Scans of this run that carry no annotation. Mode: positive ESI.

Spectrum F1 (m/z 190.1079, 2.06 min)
mass_to_charge = [144.1025, 190.1089, 172.0977, 145.1054, 118.0851, 101.0607, 125.0955];
relInt = [999, 560, 220, 83, 82, 33, 31];

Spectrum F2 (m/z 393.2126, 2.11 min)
mass_to_charge = [182.0862, 171.1019, 169.0871, 133.0591, 356.2042, 216.1494, 327.1664, 233.0938, 167.0368, 209.1200, 215.1422, 391.3306, 391.2112, 321.1454, 253.1445, 389.2309, 391.2914, 233.1162, 308.1352, 357.0108];
relInt = [999, 745, 646, 627, 617, 607, 529, 519, 500, 490, 460, 441, 402, 343, 323, 313, 304, 225, 196, 196];

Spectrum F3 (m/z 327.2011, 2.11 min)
mass_to_charge = [327.2044, 293.0562, 221.1423, 286.2773, 183.1076, 88.0193, 197.0236, 268.1320, 207.2089, 120.0811, 282.1935, 223.1081, 266.1383, 237.0863, 267.1148, 223.0454, 165.0870, 325.1180, 269.2457, 229.0971, 239.1458, 235.0941, 280.1616, 285.2906, 279.8621, 286.0323, 281.3388];
relInt = [999, 214, 206, 176, 171, 168, 168, 136, 134, 123, 123, 118, 115, 112, 110, 107, 104, 102, 99, 96, 83, 80, 67, 64, 51, 37, 35];

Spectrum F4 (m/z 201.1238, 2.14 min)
mass_to_charge = [158.1217, 201.1265, 140.1076, 183.1155, 95.0826, 159.1261, 141.1075, 156.1111, 169.8687, 96.0877, 181.2303, 183.8626];
relInt = [999, 921, 820, 424, 176, 165, 133, 133, 118, 104, 92, 64];

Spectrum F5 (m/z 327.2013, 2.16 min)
mass_to_charge = [311.1407, 120.0817, 133.0888, 280.1711, 129.0203, 177.1119, 165.0925, 147.0630, 265.1352, 325.1871, 231.1419, 311.2945, 177.0654, 123.1196, 309.1389, 165.0673, 309.2258, 300.1930, 311.1732, 183.1136, 307.1567, 308.1546, 276.0280, 83.0868, 217.1523, 297.1746, 215.1337, 221.1415, 121.0372, 214.1940, 285.2689, 171.1093, 280.1306, 267.1521, 239.1458, 185.1632];
relInt = [999, 661, 534, 415, 397, 360, 324, 319, 305, 305, 283, 278, 274, 251, 246, 242, 242, 237, 237, 233, 233, 233, 228, 219, 205, 205, 196, 196, 192, 187, 187, 178, 160, 151, 132, 82];

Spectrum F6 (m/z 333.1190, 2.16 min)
mass_to_charge = [333.1165, 188.0697, 167.0674, 205.0993, 173.1229, 86.0948, 161.0985, 331.1937, 331.2365, 240.1139, 187.0832, 129.0531, 151.0627, 148.1021, 240.1389, 219.1302, 296.1570, 253.2280, 316.0878, 206.1005, 165.0653, 241.1485, 287.1475, 149.0542, 179.0975, 275.7670];
relInt = [999, 539, 233, 233, 199, 184, 175, 167, 165, 162, 148, 145, 143, 136, 136, 133, 133, 131, 124, 121, 107, 104, 99, 85, 73, 51];

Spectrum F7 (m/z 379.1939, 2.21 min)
mass_to_charge = [379.1960, 247.1125, 377.1675, 185.0787, 279.1294, 110.0755, 165.0974, 326.1955, 181.0521, 311.1921, 360.1628, 200.1388, 190.0939, 319.1348, 243.1297, 188.0885, 121.0842, 295.1992, 319.1628, 195.9897, 248.1155, 301.1789, 377.1369, 123.0440, 231.0799, 320.1603, 286.1471, 295.3147, 363.1611, 313.0647];
relInt = [999, 201, 198, 171, 153, 144, 140, 131, 129, 129, 126, 124, 117, 115, 113, 110, 108, 108, 97, 92, 90, 86, 83, 81, 59, 56, 47, 43, 36, 25];

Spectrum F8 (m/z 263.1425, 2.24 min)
mass_to_charge = [263.1404, 226.1503, 116.0732, 113.0691, 120.0828, 244.1585, 120.0113, 95.0824, 186.0861, 117.0558, 147.0853, 158.0926, 86.9909, 173.0694, 171.0452, 259.1222, 243.0542, 214.2589, 173.0972, 227.1407, 245.0833, 162.1030];
relInt = [999, 435, 402, 327, 327, 237, 209, 206, 193, 181, 165, 156, 148, 148, 112, 112, 106, 95, 87, 84, 50, 42];

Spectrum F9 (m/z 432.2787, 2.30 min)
mass_to_charge = [415.2635, 231.1741, 284.1300, 133.0899, 185.0597, 89.0626, 177.1153, 302.1415, 167.0806, 430.2373, 180.0783, 338.0864, 201.1401, 203.0693, 274.1351, 338.1594, 203.1363, 186.1245, 221.1278, 286.1260, 256.1425, 265.1591, 365.1572, 371.2306, 223.1459, 261.1520, 185.1739, 226.1200, 275.1356, 293.0491, 333.1725, 227.0944, 303.1361, 203.1215, 313.2206, 263.0996];
relInt = [999, 728, 724, 568, 370, 332, 319, 303, 274, 274, 259, 246, 243, 243, 243, 220, 201, 198, 198, 195, 188, 188, 185, 185, 182, 179, 175, 175, 169, 169, 169, 163, 163, 160, 160, 153];

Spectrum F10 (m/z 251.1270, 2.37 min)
mass_to_charge = [251.1268, 109.0269, 123.0887, 93.0453, 120.0810, 235.1361, 107.0869, 233.0854, 249.1812, 235.0993];
relInt = [999, 143, 101, 85, 76, 66, 63, 57, 55, 48];

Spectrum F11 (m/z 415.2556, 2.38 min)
mass_to_charge = [415.2583, 413.1950, 413.2640, 177.1140, 291.1109, 325.1442, 133.0875, 89.0620, 207.1306, 214.0996, 222.1580, 397.2449, 154.1249, 189.1257, 371.2146, 244.0959, 347.2777, 243.1392, 245.1927, 367.1212, 300.1400, 176.1022, 217.1628, 371.2415, 263.1405, 245.0723, 305.1346, 355.2133, 295.1731, 354.2663, 233.1516, 299.1555, 120.0788, 317.1982, 338.1762, 356.1523];
relInt = [999, 224, 210, 203, 176, 174, 165, 160, 153, 153, 151, 149, 146, 146, 140, 137, 130, 128, 123, 123, 119, 117, 114, 112, 110, 103, 103, 103, 101, 96, 91, 87, 85, 85, 80, 80];

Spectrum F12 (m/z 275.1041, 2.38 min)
mass_to_charge = [275.1060, 202.0894, 159.0939, 203.0948, 184.0822, 185.1074, 142.0832, 165.0211, 273.1851, 118.0674, 139.1112, 198.0605, 214.0845, 185.0816, 213.1179, 246.1371, 229.1009, 183.1014, 259.1107, 194.0589, 231.1176, 178.0767, 273.1351, 257.0762, 229.9969, 181.1584, 202.0466, 129.1013, 211.0963, 165.0809];
relInt = [999, 691, 550, 452, 371, 330, 263, 256, 249, 238, 235, 224, 224, 217, 193, 193, 189, 179, 175, 172, 168, 154, 154, 144, 123, 119, 109, 42, 42, 39];

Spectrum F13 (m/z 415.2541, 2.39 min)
mass_to_charge = [415.2596, 133.0896, 177.1160, 221.1447, 89.0620, 156.0775, 86.0996, 351.1693, 398.2384, 266.1481, 246.1130, 217.1362, 117.0873, 216.1196, 197.1307, 187.1085, 243.1322, 345.2085, 377.2202, 159.0010, 229.1036, 344.1452, 263.1421, 234.1701, 283.1865, 286.1349, 176.0658, 235.0706, 309.1158, 355.1479, 399.1871, 247.1351, 247.1036, 413.2831, 371.2429, 329.8600];
relInt = [999, 684, 562, 305, 280, 234, 208, 191, 178, 173, 168, 165, 155, 147, 137, 130, 130, 125, 122, 117, 117, 109, 107, 104, 104, 102, 97, 92, 92, 89, 86, 84, 81, 79, 74, 64];

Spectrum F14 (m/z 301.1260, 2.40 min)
mass_to_charge = [301.1255, 285.1310, 175.1163, 172.0536, 101.0590, 268.1379, 272.2187, 234.9188, 112.0349, 240.1314, 102.0877, 159.0682, 219.1536, 265.1574, 93.0696, 273.1101, 159.0922, 240.0972, 240.1513, 233.0709, 243.1313, 203.0732, 132.1022, 198.1419, 280.9720, 299.0842, 155.1085, 136.0733, 196.1311, 185.0930, 299.2108, 143.1199, 279.0247, 224.1292, 239.1203, 245.1211];
relInt = [999, 565, 216, 213, 202, 184, 184, 181, 179, 179, 174, 171, 163, 158, 155, 152, 150, 147, 142, 139, 139, 131, 129, 126, 124, 118, 110, 105, 105, 103, 97, 89, 89, 76, 76, 71];

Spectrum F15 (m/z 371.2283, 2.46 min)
mass_to_charge = [371.2307, 133.0870, 177.1147, 283.1761, 221.1385, 327.2007, 89.0611, 265.1635, 170.1096, 215.2033, 134.0942, 347.1426, 132.1020, 117.0903, 219.1260, 90.0688, 114.0904, 179.1226, 268.1135, 290.1770, 160.0902, 293.1713, 237.1387, 355.1935, 309.1891, 224.0912, 185.0986, 284.1810, 361.2222, 369.2024, 326.1785, 328.1995, 107.0713, 369.2752, 249.1175, 302.0554];
relInt = [999, 341, 220, 127, 106, 95, 81, 39, 33, 29, 27, 27, 24, 23, 23, 23, 22, 22, 22, 20, 19, 19, 19, 19, 18, 18, 17, 16, 16, 15, 15, 13, 13, 13, 12, 12];

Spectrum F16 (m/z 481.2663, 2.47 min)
mass_to_charge = [481.2610, 297.1064, 351.2093, 412.2467, 199.1130, 214.1213, 147.0501, 178.1258, 344.1417, 199.0687, 210.1167, 325.1554, 241.1502, 342.0577, 399.2276, 422.2659, 434.2491, 87.0418, 186.0946, 191.1046, 356.2256, 209.1137, 350.1706, 375.2043, 250.0813, 421.2431, 187.1098, 262.0901, 479.1825, 308.1643, 97.0289, 166.0865, 228.1292, 326.2009, 447.2034, 281.0883];
relInt = [999, 28, 28, 28, 27, 25, 25, 25, 25, 25, 24, 24, 23, 22, 22, 22, 21, 21, 21, 21, 21, 20, 20, 20, 19, 19, 19, 19, 19, 18, 18, 17, 17, 17, 17, 17];

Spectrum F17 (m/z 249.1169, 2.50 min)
mass_to_charge = [249.1187, 191.1067, 157.0733, 206.1625, 193.1069, 120.0623, 132.1048, 178.0641, 109.0431, 124.0897, 191.0770, 209.9893, 156.0598, 213.1137, 235.0624, 242.1425, 228.1574, 93.9418];
relInt = [999, 686, 235, 194, 177, 168, 168, 162, 159, 159, 159, 159, 156, 145, 107, 101, 81, 52];

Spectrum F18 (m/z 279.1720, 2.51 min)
mass_to_charge = [86.0981, 84.0453, 167.0962, 166.0902, 172.9482, 176.0790, 120.0769, 261.0922, 109.0778, 187.0941, 169.0779, 108.0440, 110.0672, 261.2244, 186.1181, 261.1576, 277.2821, 149.0741, 191.0665, 173.1376, 232.1207, 277.2105, 149.1119];
relInt = [999, 669, 549, 433, 368, 357, 329, 329, 302, 296, 291, 285, 280, 280, 274, 269, 252, 242, 236, 230, 203, 198, 104];

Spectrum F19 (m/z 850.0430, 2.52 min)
mass_to_charge = [807.9991, 850.0530, 675.9741, 319.9324, 809.0131, 563.9642, 225.9316, 543.9525, 695.9918, 583.9804, 292.1404, 655.9856, 370.9967, 431.9603, 344.1270, 432.9402, 635.9697];
relInt = [999, 278, 95, 86, 73, 72, 56, 53, 52, 48, 45, 44, 41, 40, 35, 35, 33];

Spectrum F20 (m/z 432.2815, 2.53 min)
mass_to_charge = [415.2572, 432.2802, 416.2579, 133.0882, 177.1143, 89.0625, 327.2013, 417.2716, 265.1167, 221.1435, 309.2003, 347.1409, 372.2391, 430.2451];
relInt = [999, 792, 283, 146, 130, 107, 61, 54, 46, 41, 38, 35, 35, 33];

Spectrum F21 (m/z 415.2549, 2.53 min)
mass_to_charge = [415.2575, 177.1138, 133.0871, 239.1459, 131.0719, 221.1389, 283.1767, 234.0778, 266.1819, 277.1360, 399.2181, 211.1106, 327.2025, 184.0608, 175.1057, 220.1378, 413.1981, 285.1440, 354.2253, 179.1046, 371.2300, 337.1554, 367.2331, 195.0832, 286.1790, 226.0649, 113.0690, 228.8685, 257.1367, 265.1648, 88.0399, 361.2256, 372.2463, 394.0831, 273.1413, 353.2078];
relInt = [999, 430, 423, 97, 77, 68, 49, 45, 45, 45, 44, 43, 42, 41, 38, 38, 38, 37, 37, 37, 36, 33, 33, 32, 32, 31, 30, 29, 29, 28, 27, 27, 26, 24, 24, 23];

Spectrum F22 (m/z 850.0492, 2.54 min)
mass_to_charge = [808.0052, 850.0413, 675.9807, 809.0096, 431.9425, 563.9747, 655.9777, 299.9295, 543.9543, 245.9418, 239.0446, 411.9505, 471.9549, 232.9207, 359.9499, 267.0190, 357.9627, 495.9931, 235.9654, 846.4382, 268.9383, 451.9627, 483.2114, 227.9254, 300.1203, 583.9844, 810.0292, 238.1600, 452.9400, 337.9496, 564.9697, 385.1584, 243.9374, 309.9778, 391.9206];
relInt = [999, 317, 173, 126, 114, 98, 71, 71, 61, 57, 52, 51, 45, 45, 44, 43, 43, 43, 43, 42, 41, 41, 41, 40, 37, 36, 35, 35, 33, 33, 32, 31, 31, 31, 30];

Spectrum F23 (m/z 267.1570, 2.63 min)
mass_to_charge = [267.1570, 249.1113, 160.0852, 250.1087, 120.0804, 231.0961, 191.1108, 249.1425, 216.0752, 223.1514, 139.0751, 244.9897, 219.1068, 206.0555, 207.0845, 232.2139, 233.1259, 220.1081, 199.0751, 99.0475, 226.1121, 153.1214, 145.1000, 185.0934, 157.1861, 249.9386];
relInt = [999, 231, 71, 71, 67, 61, 55, 55, 50, 50, 48, 44, 40, 38, 38, 37, 37, 32, 30, 28, 22, 21, 19, 19, 16, 10];

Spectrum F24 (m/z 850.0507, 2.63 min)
mass_to_charge = [808.0073, 850.0563, 809.0083, 675.9783, 319.9425, 563.9685, 451.9586, 431.9599, 676.9901, 543.9438, 655.9784, 279.1820, 605.2351, 696.0038, 523.9625, 330.9654, 299.9327, 810.0317, 790.0062, 351.1257, 351.1726, 807.9088, 358.2210, 583.9640, 359.1541, 174.9969, 308.9294, 390.1581, 221.9485, 452.9333, 247.9430, 483.1117, 287.9782, 297.9286, 329.0777, 439.2111];
relInt = [999, 573, 208, 177, 109, 106, 105, 90, 67, 55, 50, 48, 47, 47, 46, 45, 44, 41, 41, 40, 38, 38, 37, 36, 35, 35, 35, 34, 34, 34, 33, 33, 32, 32, 32, 32];

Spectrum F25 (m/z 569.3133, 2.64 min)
mass_to_charge = [569.3079, 181.0460, 219.0602, 393.1993, 323.1456, 267.1233, 233.0802, 355.2337, 219.0978, 137.0730, 154.0656, 213.0418, 258.0886, 270.1844, 536.1384, 488.2730, 397.1528, 139.0512, 165.0981, 325.1647, 350.0486, 369.1781, 308.1167, 178.0826, 327.1698, 343.1021, 266.1178, 173.0576, 229.1271, 297.1732, 340.2440, 388.1289, 567.1450, 567.2258, 533.2762, 106.0528];
relInt = [999, 96, 45, 45, 41, 37, 36, 35, 33, 32, 32, 31, 31, 30, 29, 27, 27, 26, 26, 26, 25, 25, 24, 24, 24, 24, 23, 23, 22, 22, 22, 22, 21, 21, 21, 20];

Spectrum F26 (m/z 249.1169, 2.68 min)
mass_to_charge = [249.1159, 175.0746, 189.0941, 233.0727, 207.0607, 76.0391, 105.0688, 173.0561, 161.0700, 231.1243, 160.0538, 163.0287, 231.0954, 153.0774, 191.1051, 160.0863, 205.0873, 189.0501, 181.0362, 163.0751];
relInt = [999, 125, 109, 98, 94, 85, 78, 74, 68, 65, 64, 61, 61, 52, 46, 45, 43, 38, 37, 29];

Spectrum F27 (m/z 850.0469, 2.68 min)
mass_to_charge = [807.9968, 850.0388, 809.0074, 675.9805, 543.9503, 605.2156, 563.9667, 431.9410, 277.9635, 656.9894, 256.1486, 216.9582, 554.2262, 319.9414, 373.0070, 339.9331, 368.9806, 539.0304, 416.2118];
relInt = [999, 299, 190, 136, 70, 62, 55, 50, 44, 39, 38, 37, 33, 32, 32, 32, 31, 31, 30];

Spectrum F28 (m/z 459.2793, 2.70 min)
mass_to_charge = [459.2813, 133.0867, 177.1090, 221.1380, 265.1640, 163.0444, 132.0853, 131.0737, 327.1971, 373.2483, 164.1051, 289.1335, 110.0931, 240.0751, 89.0623, 283.1665, 353.2216, 148.0622, 305.2108, 303.1287, 86.0967, 160.0971, 219.0993, 262.1814, 440.2401, 99.0431, 191.0914, 441.2535, 261.1069, 314.1732, 309.1775, 133.0601, 372.2268, 399.2496, 333.1665, 199.0658];
relInt = [999, 461, 335, 157, 134, 92, 77, 70, 68, 64, 60, 59, 58, 58, 56, 56, 54, 53, 53, 52, 51, 51, 49, 49, 48, 47, 47, 47, 46, 46, 45, 44, 44, 44, 43, 42];

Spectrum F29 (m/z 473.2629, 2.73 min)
mass_to_charge = [89.0610, 471.1114, 177.1130, 103.0442, 352.0905, 234.1445, 459.2776, 265.1765, 231.0931, 327.2119, 147.0793, 266.1508, 471.2733, 191.1067, 471.2062, 233.0591, 227.1797, 303.1474, 195.0868, 457.2972, 113.0719, 275.2022, 457.2382, 285.1316, 435.3380, 270.0527, 209.0796, 227.1319, 313.1660, 471.2419, 242.1393, 240.1182, 245.0732, 262.1215, 277.1407, 371.2073];
relInt = [999, 881, 658, 570, 470, 458, 441, 411, 400, 388, 364, 364, 335, 323, 323, 317, 311, 300, 294, 294, 288, 288, 288, 282, 270, 264, 259, 253, 253, 241, 235, 229, 229, 229, 229, 217];

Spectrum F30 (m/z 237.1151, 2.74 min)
mass_to_charge = [192.1030, 166.0848, 220.0999, 177.0903, 120.0833, 103.0601, 95.0843, 153.0690, 176.1469, 144.0447, 121.0804, 195.9098, 193.1042, 201.0860];
relInt = [999, 421, 190, 130, 119, 100, 93, 81, 69, 66, 61, 60, 57, 51];

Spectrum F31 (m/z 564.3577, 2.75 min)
mass_to_charge = [564.3519, 547.3283, 133.0901, 503.3054, 175.1016, 221.1543, 260.2086, 548.3448, 240.1546, 525.2855, 89.0612, 136.0753, 282.0784, 320.1385, 196.0832, 298.1018, 309.2096, 346.0794, 464.1494, 177.1129, 235.1235, 468.7522, 353.2250, 545.2349, 239.1536, 325.0732, 263.1661, 562.5162, 171.0542, 323.1899, 384.2257, 435.2331, 189.0976, 265.1126, 390.2067, 129.0963];
relInt = [999, 642, 598, 549, 298, 192, 182, 182, 175, 175, 165, 162, 162, 162, 148, 148, 145, 145, 143, 138, 133, 133, 130, 130, 128, 125, 123, 123, 121, 121, 121, 116, 113, 113, 113, 111];

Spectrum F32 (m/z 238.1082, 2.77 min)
mass_to_charge = [192.1045, 238.1109, 120.0821, 166.0877, 193.1058, 220.0937, 131.0764, 221.1262];
relInt = [999, 589, 354, 197, 175, 77, 41, 31];

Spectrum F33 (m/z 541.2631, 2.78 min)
mass_to_charge = [539.2697, 541.2614, 181.0520, 481.2616, 129.1030, 384.2224, 539.3403, 110.0759, 285.8769, 259.0548, 199.0664, 132.0855, 357.2097, 496.3160];
relInt = [999, 409, 117, 75, 53, 48, 36, 34, 34, 34, 33, 32, 32, 31];

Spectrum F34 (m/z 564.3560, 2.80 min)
mass_to_charge = [564.3522, 547.3306, 177.1104, 562.2436, 192.1083, 245.1451, 307.1467, 313.0663, 339.2629, 561.2402, 506.2626, 495.1085, 93.0728, 233.0595, 201.1376, 147.0651, 547.5361, 249.1288, 333.1411, 309.1721, 123.1138, 237.1548, 239.1499, 259.1338, 127.0393, 200.0208, 327.1981, 443.0494, 385.2130, 272.1222, 526.2842, 562.3122, 383.2678, 388.1861, 176.0406, 487.2162];
relInt = [999, 365, 190, 159, 127, 107, 89, 86, 86, 86, 83, 82, 79, 79, 77, 76, 75, 72, 72, 69, 67, 67, 67, 67, 64, 64, 64, 64, 63, 61, 61, 61, 60, 60, 58, 58];

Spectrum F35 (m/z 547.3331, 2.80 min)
mass_to_charge = [547.3394, 177.1147, 133.0859, 89.0627, 221.1398, 545.1956, 229.1221, 283.1843, 371.2293, 222.1395, 317.9496, 237.1370, 308.1534, 386.2514, 327.1999, 196.1137, 367.1336, 538.2395, 261.1001, 238.1210, 307.1303, 177.1453, 88.0371, 213.0781, 313.1536, 315.1087, 86.0985, 257.1441, 103.0407, 505.2650, 374.1677, 309.1965, 481.1291, 281.0869, 290.1144, 531.2570];
relInt = [999, 877, 701, 286, 284, 210, 178, 158, 158, 156, 147, 135, 135, 128, 122, 120, 120, 119, 117, 115, 115, 111, 110, 110, 110, 108, 104, 104, 102, 101, 92, 90, 88, 86, 86, 86];

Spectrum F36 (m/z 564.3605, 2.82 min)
mass_to_charge = [564.3654, 547.3302, 177.1167, 133.0838, 548.3268, 327.1630, 561.3816, 223.1071, 265.1612, 561.2291, 277.0693, 318.1395, 89.0578, 103.0366, 147.0798, 254.1343, 546.3293, 339.0769, 382.1629, 110.0734, 225.1125, 272.1309, 370.1514, 351.1905, 425.1866, 485.3433, 518.2700, 152.0700, 255.0739, 281.1328, 339.1108, 220.1259, 381.1164, 221.1483, 466.1974, 216.0850];
relInt = [999, 447, 157, 146, 98, 79, 77, 72, 70, 70, 69, 69, 67, 64, 61, 58, 57, 56, 56, 53, 52, 51, 49, 46, 46, 45, 45, 44, 44, 43, 43, 42, 42, 41, 41, 40];

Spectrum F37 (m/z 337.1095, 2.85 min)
mass_to_charge = [337.1053, 219.1451, 151.0544, 335.1585, 217.1315, 331.1576, 238.0095, 300.1547, 335.2620, 291.1759, 177.1026, 223.1500, 193.1585, 184.1065, 283.1877, 318.2101, 319.2092, 189.0874, 191.0775, 98.9759, 317.1598, 221.1417, 241.1187, 294.1017, 300.2068, 319.1071, 229.1170, 197.1170, 233.1120, 157.0932];
relInt = [999, 174, 141, 126, 120, 120, 116, 114, 110, 105, 101, 97, 95, 91, 89, 89, 89, 81, 77, 74, 74, 70, 70, 70, 70, 62, 58, 52, 50, 31];

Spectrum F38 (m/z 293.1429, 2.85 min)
mass_to_charge = [233.0694, 133.0872, 251.1221, 249.1110, 291.1590, 234.0741, 209.0785, 271.1300, 161.0976, 139.0617, 211.0775, 277.0978, 145.1066, 225.1536, 291.0946, 223.0854, 189.0912, 291.1202, 291.3377, 189.0468, 230.1568, 193.0730, 232.0569, 169.0651, 256.1569, 258.1477, 211.1355];
relInt = [999, 467, 437, 392, 381, 371, 346, 346, 326, 321, 306, 301, 296, 286, 286, 281, 276, 266, 261, 251, 221, 216, 201, 191, 186, 166, 131];

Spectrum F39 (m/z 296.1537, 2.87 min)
mass_to_charge = [172.0600, 89.0586, 279.2346, 257.2387, 161.0967, 228.1232, 133.0856, 235.1155, 279.1604, 235.0208, 221.1517, 272.0667, 123.9938, 237.2165, 280.1542, 157.1203, 211.1697, 259.2009, 133.9418, 245.2482, 245.2212, 135.9294];
relInt = [999, 987, 794, 782, 734, 710, 614, 614, 602, 589, 541, 493, 469, 421, 421, 409, 337, 325, 301, 217, 205, 168];

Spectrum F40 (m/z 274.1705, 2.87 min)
mass_to_charge = [89.0632, 110.0035, 159.1172, 231.2221, 240.1270, 244.2301, 246.0147, 257.0417, 243.2043, 139.0492, 177.1052, 133.0836, 161.1238, 262.1610];
relInt = [999, 818, 738, 715, 545, 522, 522, 477, 465, 397, 341, 318, 216, 216];

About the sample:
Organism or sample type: Homo sapiens
MS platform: maXis
Preparation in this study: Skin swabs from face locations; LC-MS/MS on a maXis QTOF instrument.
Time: day 14, 0 hours after use
Material: facial skin swab
Treatment: Colgate facial cleanser
Data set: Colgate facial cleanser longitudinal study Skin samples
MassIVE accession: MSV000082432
